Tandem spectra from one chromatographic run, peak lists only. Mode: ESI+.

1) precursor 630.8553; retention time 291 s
(110.0677,19)
(133.0857,100)
(155.0708,35)
(177.1117,46)
(178.1142,21)
(217.1037,34)
(233.0652,28)
(261.1295,56)
(263.1363,26)
(283.1807,19)
(303.1312,18)
(305.1548,54)
(306.1620,29)
(321.1169,21)
(329.1542,18)
(331.1702,29)
(349.1815,39)
(363.1172,19)
(371.2255,18)
(375.2049,32)
(393.2079,56)
(437.2380,51)
(459.2196,25)
(467.2381,18)
(481.2563,37)
(525.2938,21)
(608.3230,22)
(608.8259,26)

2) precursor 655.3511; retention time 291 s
(129.1065,8)
(133.0863,14)
(134.0869,9)
(137.0589,9)
(155.0677,7)
(175.0944,7)
(177.1104,17)
(186.1229,9)
(229.1588,9)
(233.0661,7)
(239.1444,9)
(249.1219,7)
(261.1293,10)
(272.1582,7)
(277.0898,7)
(284.1396,10)
(305.1580,18)
(349.1848,10)
(360.1234,7)
(393.2119,14)
(437.2297,10)
(516.7524,9)
(548.2679,7)
(652.3370,31)
(652.8418,17)
(653.3315,16)
(653.8497,9)
(655.3522,100)

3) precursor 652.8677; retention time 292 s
(111.0503,52)
(120.0824,50)
(124.0869,45)
(129.1008,50)
(131.0678,50)
(133.0840,81)
(139.0767,44)
(155.0717,87)
(166.0876,49)
(173.0742,39)
(177.1109,59)
(195.1226,50)
(217.1027,37)
(239.1486,36)
(287.1398,59)
(303.1354,36)
(305.1578,49)
(349.1870,100)
(365.1123,38)
(383.1803,41)
(393.2093,40)
(419.2169,37)
(437.2310,64)
(438.2317,41)
(525.2912,36)
(569.3342,38)
(630.3419,41)
(649.3104,52)

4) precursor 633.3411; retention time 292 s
(120.0774,3)
(127.0404,3)
(133.0866,8)
(155.0693,4)
(177.1130,4)
(199.0975,3)
(217.1005,4)
(243.1280,3)
(255.1073,3)
(261.1277,5)
(273.1259,2)
(296.1666,3)
(303.1369,3)
(305.1542,3)
(349.1861,5)
(350.1844,3)
(371.2164,3)
(393.2053,4)
(433.2097,2)
(437.2352,5)
(481.2649,4)
(525.2823,4)
(565.2935,2)
(608.3151,3)
(630.3331,17)
(630.8301,24)
(631.3279,12)
(633.3362,100)

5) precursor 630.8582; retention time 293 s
(107.0671,20)
(113.0606,18)
(133.0872,100)
(134.0928,18)
(135.0721,19)
(137.0577,30)
(155.0717,35)
(159.0940,20)
(175.0934,21)
(177.1125,81)
(199.0968,24)
(200.1034,18)
(217.1026,37)
(261.1298,50)
(277.0952,23)
(287.1449,23)
(305.1553,45)
(349.1840,56)
(375.1970,20)
(393.2080,48)
(394.2184,35)
(437.2342,68)
(463.2566,18)
(481.2605,39)
(485.2373,19)
(525.2858,37)
(528.2344,18)
(608.8001,24)

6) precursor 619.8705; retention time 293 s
(111.0435,9)
(120.0824,8)
(133.0864,17)
(155.0692,9)
(239.1473,8)
(261.1330,9)
(291.9417,9)
(305.1566,9)
(309.9400,9)
(329.9531,7)
(331.9539,12)
(351.9565,9)
(353.9527,15)
(373.9638,10)
(393.2055,12)
(393.9695,17)
(413.9745,10)
(415.9752,18)
(437.2370,17)
(455.9868,17)
(475.9925,25)
(477.9864,37)
(481.2603,17)
(525.2852,7)
(540.0058,100)
(541.0117,8)
(558.0149,29)
(569.3173,9)

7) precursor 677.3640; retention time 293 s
(110.0709,4)
(129.1018,5)
(133.0874,3)
(155.0692,4)
(175.1010,4)
(177.1150,7)
(217.1075,3)
(263.1324,3)
(265.1108,3)
(284.2015,3)
(288.1492,3)
(305.1494,5)
(306.1608,3)
(325.1475,4)
(365.1503,4)
(375.1928,3)
(391.2037,4)
(393.2109,7)
(394.2214,3)
(400.2395,3)
(437.2321,6)
(481.2633,4)
(525.2755,3)
(652.3440,3)
(674.3466,12)
(674.8649,9)
(675.3595,5)
(677.3655,100)

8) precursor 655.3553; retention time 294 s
(111.0458,3)
(129.1032,2)
(131.0704,2)
(133.0858,13)
(137.0578,2)
(155.0701,3)
(157.0842,2)
(166.0887,3)
(177.1105,5)
(199.0966,2)
(217.1049,2)
(219.1162,2)
(243.1190,4)
(261.1252,2)
(290.1342,3)
(305.1576,5)
(313.1879,3)
(349.1820,3)
(393.2104,4)
(437.2326,4)
(438.2393,3)
(630.3352,2)
(630.8178,3)
(652.3440,13)
(652.8487,12)
(653.3429,12)
(653.8494,3)
(655.3510,100)

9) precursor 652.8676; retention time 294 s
(111.0451,71)
(120.0833,26)
(133.0872,100)
(139.0772,24)
(155.0714,44)
(166.0899,25)
(175.0958,34)
(177.1122,84)
(178.1178,27)
(199.0941,58)
(217.1014,26)
(219.1263,35)
(261.1317,77)
(288.1545,25)
(305.1551,52)
(331.1746,26)
(349.1857,79)
(362.0994,24)
(393.2090,83)
(419.2246,36)
(434.2014,25)
(437.2351,77)
(438.2320,27)
(481.2604,47)
(482.2657,31)
(525.2830,29)
(609.3094,35)
(630.3383,24)

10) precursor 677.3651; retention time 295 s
(117.0876,5)
(122.0671,6)
(133.0855,21)
(134.0922,9)
(136.0743,11)
(175.0934,9)
(177.1080,9)
(195.1177,5)
(199.1020,5)
(255.0648,5)
(277.1023,6)
(287.1466,9)
(303.1333,5)
(305.1533,6)
(348.1615,6)
(349.1866,5)
(375.2008,7)
(393.2117,8)
(437.2314,16)
(611.3041,6)
(633.3381,5)
(652.8354,7)
(657.3600,6)
(674.3582,14)
(674.8492,20)
(675.2571,6)
(675.3497,16)
(677.3628,100)

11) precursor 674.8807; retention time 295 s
(111.0433,32)
(133.0858,100)
(134.0858,28)
(137.0626,27)
(155.0699,49)
(155.1151,28)
(177.1124,70)
(199.0962,41)
(213.1525,27)
(215.1344,28)
(217.1051,27)
(229.1523,26)
(255.1473,30)
(261.1295,50)
(287.1518,45)
(301.1139,26)
(305.1653,55)
(327.1991,29)
(331.1809,32)
(349.1820,42)
(393.2074,43)
(419.2324,26)
(421.1646,31)
(437.2400,44)
(459.1734,29)
(463.2486,29)
(481.2555,55)
(525.2775,31)

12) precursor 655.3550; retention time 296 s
(111.0441,2)
(131.0688,3)
(133.0867,12)
(177.1126,5)
(193.0529,2)
(199.0963,2)
(210.1112,2)
(215.1348,3)
(217.1036,2)
(243.1224,2)
(261.1324,4)
(273.1557,2)
(287.1476,2)
(303.1370,2)
(305.1538,5)
(306.1656,2)
(349.1801,4)
(393.2074,5)
(437.2346,5)
(438.2424,4)
(481.2635,4)
(547.2734,2)
(609.3115,2)
(652.3406,15)
(652.8459,12)
(653.3451,7)
(653.8471,4)
(655.3501,100)

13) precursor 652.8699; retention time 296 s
(111.0420,18)
(113.0617,24)
(133.0874,100)
(136.0721,13)
(137.0538,18)
(155.0704,33)
(173.0779,15)
(175.1003,15)
(177.1114,30)
(188.1009,13)
(217.0994,27)
(221.1328,14)
(225.1172,13)
(261.1297,37)
(305.1576,22)
(327.1976,13)
(349.1837,55)
(350.1919,13)
(371.1591,13)
(371.2221,15)
(375.2051,18)
(393.2094,22)
(419.2276,20)
(437.2304,39)
(439.2301,13)
(481.2616,49)
(525.2860,26)
(569.3116,14)

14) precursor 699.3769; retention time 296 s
(129.0965,4)
(133.0861,10)
(155.0701,6)
(163.1003,4)
(166.0915,5)
(177.1127,9)
(199.0947,5)
(257.1303,4)
(261.1305,5)
(265.1104,5)
(298.1344,5)
(305.1616,9)
(319.1592,4)
(349.1794,8)
(393.2094,8)
(394.2282,5)
(437.2328,10)
(437.2390,5)
(438.2345,7)
(481.2646,15)
(525.2933,5)
(652.8378,5)
(655.3493,4)
(696.3718,15)
(696.8607,11)
(696.8792,8)
(697.3697,11)
(699.3773,100)

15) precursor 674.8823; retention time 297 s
(111.0441,14)
(131.0703,15)
(133.0870,100)
(137.0584,15)
(155.0704,21)
(173.0821,13)
(175.0977,18)
(177.1121,31)
(195.1249,12)
(217.0998,22)
(229.1510,14)
(239.1510,17)
(243.1187,17)
(261.1310,15)
(262.1411,13)
(287.1527,23)
(305.1575,31)
(345.1530,15)
(349.1839,41)
(393.2115,29)
(419.2307,17)
(437.2366,32)
(481.2600,39)
(482.2591,14)
(521.2522,12)
(525.2855,22)
(569.3162,18)
(609.3148,17)

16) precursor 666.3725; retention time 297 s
(113.0622,23)
(133.0868,100)
(136.0774,21)
(137.0559,26)
(144.0771,23)
(173.0774,22)
(177.1127,63)
(195.1218,21)
(210.1158,21)
(215.1370,54)
(217.1019,47)
(221.1347,22)
(230.1074,24)
(239.1509,30)
(243.1225,36)
(261.1300,43)
(287.1442,27)
(305.1561,35)
(349.1862,76)
(350.1853,23)
(375.1943,24)
(393.2071,77)
(433.2033,24)
(437.2365,69)
(481.2643,43)
(482.2600,22)
(525.2859,26)
(664.3337,23)

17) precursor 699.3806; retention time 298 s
(111.0447,6)
(120.0782,4)
(133.0869,14)
(151.0951,4)
(155.0664,7)
(177.1122,11)
(195.1221,4)
(199.0975,5)
(199.1798,5)
(210.1137,5)
(221.1394,6)
(243.1178,5)
(245.0865,4)
(261.1260,5)
(263.1341,4)
(305.1625,8)
(340.2552,4)
(349.1815,5)
(393.2104,12)
(437.2375,10)
(481.2629,11)
(521.1231,4)
(521.2625,4)
(652.8455,5)
(696.3733,21)
(696.8712,16)
(697.3726,12)
(699.3771,100)

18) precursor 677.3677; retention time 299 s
(122.0737,2)
(133.0862,9)
(155.0692,2)
(156.0732,2)
(175.0938,3)
(177.1110,7)
(199.0908,3)
(217.1022,3)
(229.1536,2)
(261.1336,2)
(287.1510,2)
(305.1551,5)
(331.1783,2)
(349.1831,4)
(375.2097,3)
(393.2085,6)
(394.2064,3)
(419.2265,3)
(437.2344,6)
(481.2656,3)
(526.2934,2)
(569.3166,3)
(652.3364,2)
(674.3558,16)
(674.8573,13)
(675.3604,10)
(675.8596,4)
(677.3651,100)

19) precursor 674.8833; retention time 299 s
(111.0446,23)
(123.0767,20)
(133.0857,100)
(134.0897,26)
(137.0610,21)
(155.0713,30)
(173.0769,22)
(177.1112,67)
(217.1024,20)
(219.1219,19)
(239.1491,20)
(243.1217,31)
(261.1301,43)
(287.1449,24)
(288.1494,21)
(305.1565,74)
(331.1711,31)
(349.1815,41)
(375.1957,20)
(393.2092,34)
(437.2296,65)
(481.2642,59)
(482.2653,36)
(521.2515,19)
(525.2850,37)
(569.3138,33)
(613.3475,25)
(652.3372,29)

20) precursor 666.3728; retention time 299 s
(99.0429,50)
(111.0462,26)
(112.0491,28)
(113.0570,22)
(133.0859,100)
(137.0600,36)
(139.0736,25)
(144.0777,26)
(166.0873,23)
(177.1135,46)
(215.1408,36)
(243.1250,26)
(245.1319,22)
(261.1312,43)
(267.1214,24)
(287.1478,37)
(305.1568,69)
(331.1779,27)
(349.1821,77)
(393.2061,74)
(394.2103,30)
(437.2339,83)
(438.2305,29)
(481.2609,89)
(482.2640,35)
(525.2876,50)
(547.2758,24)
(569.3089,35)

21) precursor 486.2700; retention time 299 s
(110.0741,4)
(168.0682,4)
(178.0986,4)
(182.0874,3)
(196.1046,4)
(204.1077,2)
(232.0952,2)
(233.0680,2)
(288.1526,2)
(343.1743,15)
(344.1799,3)
(345.1451,13)
(346.1479,3)
(347.1562,2)
(349.1335,5)
(359.1946,2)
(361.1866,100)
(362.1902,22)
(363.1971,3)
(393.2015,3)
(437.2318,2)
(468.2535,2)
(486.2681,25)

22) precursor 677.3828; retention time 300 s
(111.0429,21)
(113.0590,15)
(131.0682,23)
(133.0854,100)
(137.0609,29)
(151.0962,17)
(155.0683,23)
(156.0755,16)
(173.0814,14)
(175.0983,34)
(177.1103,66)
(199.0934,31)
(221.1338,14)
(239.1498,17)
(243.1173,17)
(261.1274,13)
(287.1486,21)
(305.1533,16)
(327.2094,13)
(331.1724,18)
(349.1812,21)
(393.2069,15)
(437.2376,19)
(481.2620,16)
(569.3178,15)
(674.3538,53)
(674.8552,39)
(675.3588,23)

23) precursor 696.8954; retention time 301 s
(95.0479,16)
(111.0444,25)
(133.0858,100)
(137.0616,15)
(177.1108,60)
(181.0801,16)
(195.1225,23)
(217.1074,29)
(243.1173,22)
(261.1304,50)
(283.1764,17)
(287.1453,18)
(305.1561,37)
(331.1731,15)
(347.1510,17)
(349.1848,36)
(375.1975,19)
(393.2073,26)
(415.1941,15)
(419.2276,16)
(437.2372,37)
(463.2445,18)
(481.2607,53)
(507.2852,16)
(521.2555,15)
(525.2924,21)
(531.2862,14)
(569.3117,23)

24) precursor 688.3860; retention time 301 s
(99.0427,23)
(133.0853,100)
(134.0902,29)
(148.0720,25)
(155.0698,27)
(173.0778,28)
(177.1115,68)
(188.1089,22)
(195.1279,30)
(199.0968,32)
(217.1010,22)
(221.0971,23)
(243.1246,24)
(245.1274,24)
(261.1304,60)
(287.1450,40)
(305.1559,72)
(306.1611,22)
(331.1682,23)
(349.1823,53)
(350.1901,31)
(375.2002,22)
(393.2073,72)
(394.2131,40)
(437.2371,97)
(481.2607,93)
(525.2891,71)
(653.3386,23)

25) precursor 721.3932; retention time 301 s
(111.0425,7)
(133.0864,12)
(137.0597,5)
(144.0785,4)
(166.0850,4)
(177.1111,7)
(187.1048,4)
(199.0950,6)
(243.1209,4)
(261.1272,4)
(277.0889,5)
(283.1743,6)
(287.1461,5)
(301.1135,5)
(305.1512,5)
(331.1777,5)
(349.1766,5)
(371.2266,5)
(393.2086,8)
(417.2216,6)
(419.2171,8)
(437.2302,7)
(481.2596,9)
(525.2714,6)
(718.3851,10)
(718.8845,11)
(719.3861,11)
(721.3884,100)

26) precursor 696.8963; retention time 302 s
(111.0474,19)
(131.0709,18)
(133.0863,100)
(134.0865,16)
(155.0710,19)
(175.0999,24)
(177.1108,55)
(195.1192,17)
(199.0963,24)
(201.1144,20)
(219.1287,14)
(221.1374,27)
(261.1278,21)
(287.1492,29)
(305.1524,34)
(329.1513,19)
(331.1681,21)
(349.1848,58)
(361.1925,15)
(375.1953,27)
(393.2074,51)
(437.2382,32)
(438.2366,17)
(481.2578,41)
(482.2650,22)
(525.2860,30)
(569.3136,27)
(630.2810,14)

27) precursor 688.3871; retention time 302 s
(131.0727,22)
(133.0873,100)
(134.0888,26)
(137.0634,27)
(144.0780,29)
(151.0927,21)
(177.1106,73)
(199.0941,22)
(200.0952,29)
(217.1035,48)
(229.0516,22)
(243.1197,21)
(261.1291,28)
(287.1465,32)
(303.1334,21)
(345.1733,21)
(349.1837,30)
(350.1844,22)
(393.2082,75)
(415.1837,23)
(437.1215,27)
(437.2358,65)
(438.2406,44)
(463.2402,23)
(481.2654,66)
(525.2863,96)
(569.3156,29)
(679.3546,22)

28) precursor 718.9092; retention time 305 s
(111.0440,11)
(133.0866,100)
(137.0593,12)
(141.0562,12)
(144.0755,11)
(155.0704,14)
(175.0928,11)
(177.1109,56)
(195.1196,13)
(199.0916,13)
(217.1056,12)
(221.1419,12)
(243.1207,22)
(261.1316,25)
(274.1551,19)
(283.1780,14)
(305.1574,27)
(349.1810,43)
(350.1793,14)
(371.2333,14)
(393.2101,30)
(419.2222,23)
(437.2348,22)
(438.2242,15)
(481.2557,17)
(525.2872,30)
(569.3137,23)
(697.3675,12)

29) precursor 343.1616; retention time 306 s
(110.0702,25)
(115.0575,22)
(126.0874,23)
(135.0837,22)
(145.0532,22)
(154.0869,22)
(154.1190,24)
(156.0572,24)
(183.0606,22)
(184.2056,32)
(188.1628,56)
(196.1612,26)
(199.0504,23)
(211.0898,24)
(225.1440,26)
(230.0456,23)
(244.1301,24)
(250.0861,23)
(252.1209,24)
(272.0855,27)
(272.8468,22)
(285.1775,24)
(299.1269,22)
(301.0207,24)
(312.1040,25)
(315.1369,25)
(331.1392,29)
(343.1593,100)

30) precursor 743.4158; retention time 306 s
(131.0665,19)
(133.0860,100)
(137.0597,37)
(155.0727,18)
(173.0767,18)
(177.1126,52)
(217.1037,29)
(221.1401,21)
(243.1260,22)
(283.1752,25)
(305.1530,31)
(331.1778,33)
(349.1823,24)
(375.2057,19)
(393.2065,43)
(419.2194,27)
(437.2378,34)
(481.2686,28)
(507.2816,19)
(525.2815,38)
(569.3185,25)
(570.2970,19)
(653.3311,21)
(677.3792,17)
(740.3931,84)
(740.8981,65)
(741.3950,58)
(741.8964,20)

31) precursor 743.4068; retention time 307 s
(113.0579,3)
(133.0862,12)
(135.0689,2)
(139.0758,2)
(144.0755,4)
(155.0702,2)
(175.0943,2)
(177.1129,5)
(188.0986,2)
(243.1237,3)
(261.1306,2)
(286.1411,3)
(287.1470,3)
(287.1848,2)
(305.1572,5)
(327.1947,3)
(349.1807,4)
(393.2082,5)
(437.2353,5)
(481.2557,2)
(525.2823,5)
(569.3052,2)
(657.3576,2)
(718.3809,2)
(740.3945,8)
(740.8920,11)
(741.3915,8)
(743.4017,100)

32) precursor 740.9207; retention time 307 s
(133.0859,100)
(134.0887,21)
(155.0723,37)
(173.0791,20)
(177.1115,71)
(195.1224,19)
(217.1065,26)
(221.1400,22)
(229.1543,22)
(243.1217,30)
(261.1378,27)
(265.1660,21)
(305.1557,51)
(327.2093,27)
(331.1722,32)
(349.1823,69)
(375.1962,23)
(376.2013,18)
(393.2122,22)
(437.2318,45)
(481.2574,55)
(507.2756,24)
(525.2868,31)
(549.3000,18)
(569.3156,49)
(593.3157,21)
(635.3204,21)
(718.3854,18)

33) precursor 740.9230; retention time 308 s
(95.0477,10)
(99.0456,19)
(133.0861,100)
(134.0897,13)
(155.0687,16)
(157.0895,10)
(166.0851,10)
(177.1113,39)
(199.0977,15)
(217.1075,18)
(221.1380,11)
(229.1557,15)
(239.1460,13)
(245.1190,12)
(256.1389,11)
(261.1300,14)
(305.1615,26)
(331.1718,14)
(349.1798,23)
(393.2098,25)
(419.2274,13)
(437.2310,37)
(463.2520,12)
(481.2608,33)
(503.2323,12)
(525.2881,28)
(569.3151,15)
(613.3328,13)

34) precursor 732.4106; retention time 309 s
(111.0457,47)
(115.0895,23)
(133.0872,100)
(155.0685,30)
(166.0870,34)
(173.0829,27)
(177.1142,27)
(199.0888,36)
(221.1001,23)
(261.1311,37)
(283.1692,24)
(305.1562,42)
(306.1526,30)
(349.1831,55)
(375.2013,25)
(393.2106,58)
(394.2136,23)
(437.2366,37)
(445.2416,25)
(463.2670,31)
(481.2615,47)
(525.2844,61)
(569.3088,39)
(593.3298,24)
(609.3286,25)
(699.3744,29)
(699.8813,23)
(732.4202,33)

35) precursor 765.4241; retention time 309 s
(131.0678,4)
(133.0858,20)
(155.0727,6)
(177.1104,8)
(178.1136,4)
(199.0995,5)
(239.1470,3)
(243.1183,4)
(261.1282,7)
(283.1470,3)
(287.1464,5)
(305.1535,6)
(349.1849,5)
(393.2119,5)
(417.2147,3)
(437.2367,9)
(479.2459,4)
(481.2617,7)
(503.2281,3)
(525.2922,5)
(565.2825,4)
(569.3103,5)
(570.3259,3)
(762.4080,15)
(762.8998,10)
(763.4146,8)
(763.9144,6)
(765.4158,100)

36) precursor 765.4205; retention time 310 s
(111.0483,3)
(113.0625,3)
(133.0853,16)
(144.0773,3)
(155.0704,4)
(175.0950,3)
(177.1108,6)
(181.0821,3)
(217.1102,4)
(227.1041,3)
(239.1449,4)
(261.1308,5)
(283.1323,3)
(305.1610,3)
(349.1841,4)
(393.2091,4)
(437.2345,6)
(481.2624,4)
(525.2856,5)
(569.3206,3)
(591.2903,3)
(697.3509,3)
(699.3923,5)
(762.4057,17)
(762.8967,10)
(763.4161,7)
(763.8925,3)
(765.4153,100)

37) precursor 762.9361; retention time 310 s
(111.0435,13)
(133.0872,100)
(134.0911,20)
(155.0696,24)
(159.1026,14)
(166.0877,14)
(173.0735,17)
(175.0954,18)
(177.1110,39)
(199.0965,20)
(217.1091,19)
(218.1043,13)
(219.1330,14)
(261.1283,22)
(265.1623,13)
(287.1457,32)
(305.1573,22)
(327.2013,17)
(331.1749,29)
(349.1838,14)
(375.1962,17)
(393.2075,31)
(437.2407,30)
(481.2595,28)
(525.2899,43)
(526.2886,16)
(570.3149,13)
(595.3371,13)

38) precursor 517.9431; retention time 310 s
(120.0829,51)
(141.0556,29)
(189.0447,43)
(196.1071,53)
(207.0508,32)
(217.1046,26)
(233.0687,32)
(247.0443,28)
(261.1242,37)
(277.1016,30)
(305.1551,52)
(321.1249,26)
(325.1082,27)
(345.1429,33)
(349.1841,48)
(377.1364,26)
(393.2094,68)
(419.2146,26)
(437.2340,61)
(476.2780,26)
(479.2504,26)
(481.2635,100)
(486.2716,37)
(487.2800,37)
(499.2690,31)
(515.9409,32)
(516.2746,99)
(517.9379,68)

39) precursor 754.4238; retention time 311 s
(111.0460,16)
(133.0861,100)
(137.0600,23)
(155.0674,26)
(159.0863,18)
(175.0998,17)
(177.1097,50)
(214.0488,14)
(217.1045,18)
(229.1613,15)
(239.1490,24)
(263.1019,17)
(305.1589,27)
(361.1757,14)
(391.1947,17)
(393.2103,37)
(437.2350,27)
(481.2603,60)
(525.1871,16)
(525.2894,25)
(569.3105,42)
(570.3183,28)
(579.9564,19)
(613.3383,23)
(657.3608,20)
(726.1001,15)
(729.3917,15)
(751.3736,14)

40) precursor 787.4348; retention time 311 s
(97.0283,4)
(99.0456,4)
(111.0443,6)
(133.0866,19)
(141.0521,4)
(166.0923,5)
(175.0958,6)
(177.1109,14)
(239.1482,3)
(283.1663,5)
(287.1516,4)
(305.1603,5)
(306.1525,4)
(313.1616,4)
(376.2066,4)
(393.2027,3)
(437.2261,3)
(481.2610,10)
(523.2756,4)
(525.2839,8)
(563.2192,4)
(569.3182,8)
(613.3280,3)
(784.4201,11)
(784.9243,11)
(785.4238,7)
(785.9248,4)
(787.4318,100)

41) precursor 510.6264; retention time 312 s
(107.0486,33)
(111.0460,32)
(113.0592,31)
(120.0768,23)
(129.1054,20)
(133.0652,31)
(133.0851,100)
(137.0578,38)
(138.0640,33)
(155.0655,39)
(177.1118,22)
(195.1186,28)
(199.0875,37)
(200.0697,26)
(226.1140,24)
(243.1220,29)
(277.0944,20)
(305.1564,37)
(349.1792,28)
(372.1386,22)
(393.2097,30)
(395.2185,23)
(403.6908,33)
(414.3384,24)
(466.2197,24)
(481.2615,40)
(494.2963,20)
(507.2684,26)

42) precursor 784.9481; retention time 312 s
(111.0462,30)
(117.0897,26)
(133.0860,100)
(155.0734,31)
(157.0844,19)
(173.0787,19)
(173.1286,24)
(177.1124,44)
(195.1194,20)
(199.0912,28)
(217.1107,23)
(221.1403,23)
(261.1284,30)
(305.1567,26)
(309.1576,23)
(321.1018,18)
(331.1700,21)
(349.1809,26)
(375.1915,27)
(393.2061,54)
(437.2347,27)
(481.2626,52)
(482.2619,22)
(507.2672,25)
(525.2996,38)
(526.2950,24)
(569.3201,42)
(570.3330,18)

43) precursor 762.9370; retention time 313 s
(113.0578,13)
(129.1054,16)
(133.0851,100)
(155.0712,21)
(157.0843,12)
(176.0953,11)
(177.1135,45)
(181.1213,12)
(197.0810,13)
(199.1009,18)
(217.1073,19)
(239.1493,15)
(243.1181,22)
(265.1645,12)
(279.0976,15)
(287.1513,13)
(305.1624,13)
(327.2073,20)
(331.1740,17)
(349.1872,18)
(375.2001,16)
(393.2108,31)
(437.2344,34)
(463.2533,12)
(481.2562,18)
(525.2914,17)
(562.6768,12)
(565.2778,17)

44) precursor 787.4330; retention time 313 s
(131.0685,5)
(133.0855,26)
(155.0687,7)
(175.0940,5)
(177.1138,11)
(225.1160,4)
(244.1286,4)
(261.1285,5)
(287.1431,4)
(305.1581,5)
(331.1775,5)
(343.1467,6)
(349.1830,7)
(375.2024,5)
(393.2068,6)
(419.2213,5)
(438.2384,4)
(481.2613,7)
(525.2908,8)
(526.2864,4)
(569.3120,9)
(570.3239,4)
(729.8670,4)
(784.4067,12)
(784.9280,11)
(785.4101,9)
(785.9248,5)
(787.4310,100)

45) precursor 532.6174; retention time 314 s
(133.0864,43)
(136.0790,30)
(155.0721,34)
(177.1107,35)
(179.0035,21)
(199.0995,27)
(217.1082,25)
(233.0722,24)
(249.0593,22)
(261.1289,44)
(262.1321,21)
(277.0949,29)
(305.1563,33)
(321.1207,25)
(349.1869,38)
(375.1731,22)
(387.0716,23)
(393.2115,47)
(419.2348,28)
(437.2365,50)
(453.2027,22)
(481.2564,100)
(482.2707,24)
(492.2659,25)
(525.2964,40)
(530.6021,44)
(530.9387,53)
(532.6211,58)

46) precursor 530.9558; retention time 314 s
(111.0455,33)
(133.0854,100)
(153.0556,35)
(177.1160,55)
(180.1046,59)
(183.0848,44)
(207.0521,33)
(210.1231,39)
(221.1312,39)
(229.1584,36)
(233.0730,38)
(239.1167,65)
(239.1496,32)
(243.1294,46)
(261.1283,59)
(277.0974,36)
(287.1422,36)
(301.1540,35)
(309.1624,33)
(349.1866,61)
(386.1805,37)
(387.1851,31)
(388.2556,34)
(393.2078,100)
(437.2388,95)
(481.2635,49)
(525.2888,70)
(526.2826,36)

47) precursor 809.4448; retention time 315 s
(117.0933,8)
(131.0679,9)
(133.0867,30)
(155.0678,9)
(177.1123,10)
(201.1155,7)
(213.1714,6)
(238.1149,6)
(243.1179,6)
(261.1246,9)
(287.1464,10)
(300.1646,6)
(305.1122,7)
(305.1541,9)
(325.1798,6)
(349.1807,8)
(375.1951,6)
(419.2419,6)
(437.2343,15)
(481.2627,8)
(482.2665,7)
(525.2919,10)
(569.3127,7)
(806.4294,14)
(806.9479,10)
(807.4333,14)
(807.9200,8)
(809.4420,100)

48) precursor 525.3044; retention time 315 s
(91.0478,14)
(99.0460,17)
(102.0704,14)
(111.0433,31)
(121.0621,17)
(131.0690,14)
(133.0864,100)
(135.0692,17)
(137.0595,22)
(155.0703,16)
(163.0748,16)
(168.0983,14)
(177.1116,52)
(199.0962,15)
(217.0946,13)
(222.0350,14)
(228.0974,25)
(245.0756,14)
(250.1112,13)
(293.1340,15)
(295.1450,15)
(331.1766,18)
(349.1825,15)
(350.1949,19)
(393.1998,27)
(459.5439,15)
(481.2616,17)
(525.3027,16)

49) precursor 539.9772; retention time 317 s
(117.0854,24)
(120.0812,25)
(133.0867,100)
(137.0572,20)
(141.1029,22)
(155.0698,23)
(159.1340,21)
(166.0877,25)
(169.0905,25)
(177.1138,39)
(180.0955,23)
(210.1119,36)
(221.1385,22)
(245.1286,26)
(261.1266,31)
(271.2239,25)
(276.1500,27)
(277.0988,29)
(321.0815,22)
(389.2294,20)
(392.1757,22)
(393.2065,21)
(463.2535,22)
(481.2640,27)
(526.3202,22)
(536.2874,24)
(538.2515,20)
(538.3193,24)

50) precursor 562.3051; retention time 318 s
(130.0634,38)
(147.0328,42)
(155.0712,35)
(156.0754,36)
(159.0896,36)
(185.1580,34)
(187.1081,35)
(189.0396,39)
(193.0997,33)
(206.1174,35)
(210.1127,58)
(261.1232,49)
(262.1231,38)
(277.0999,58)
(287.1440,40)
(299.1784,35)
(305.1608,35)
(347.1629,41)
(349.1835,83)
(360.1747,38)
(393.2134,42)
(409.0964,35)
(437.2336,66)
(449.2434,41)
(481.2643,100)
(525.2845,55)
(560.2899,63)
(562.3008,96)

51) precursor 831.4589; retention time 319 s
(131.0706,7)
(133.0858,19)
(137.0685,9)
(166.0921,9)
(174.0910,6)
(177.1119,24)
(199.0952,7)
(243.1181,7)
(271.1420,10)
(278.1089,7)
(305.1528,11)
(349.1832,9)
(372.1747,7)
(393.2134,12)
(419.2282,13)
(438.7849,7)
(465.2802,7)
(525.2867,13)
(525.3511,10)
(569.3118,10)
(585.3445,8)
(613.3344,7)
(657.3707,8)
(828.4485,12)
(828.9404,11)
(829.4376,10)
(829.9275,7)
(831.4574,100)

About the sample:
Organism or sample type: Homo sapiens
Acquired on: maXis
Study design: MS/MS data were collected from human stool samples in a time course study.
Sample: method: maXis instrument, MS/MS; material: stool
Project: Human Stool Study from Human Stool
Tags: Human, Time Course, Stool
MassIVE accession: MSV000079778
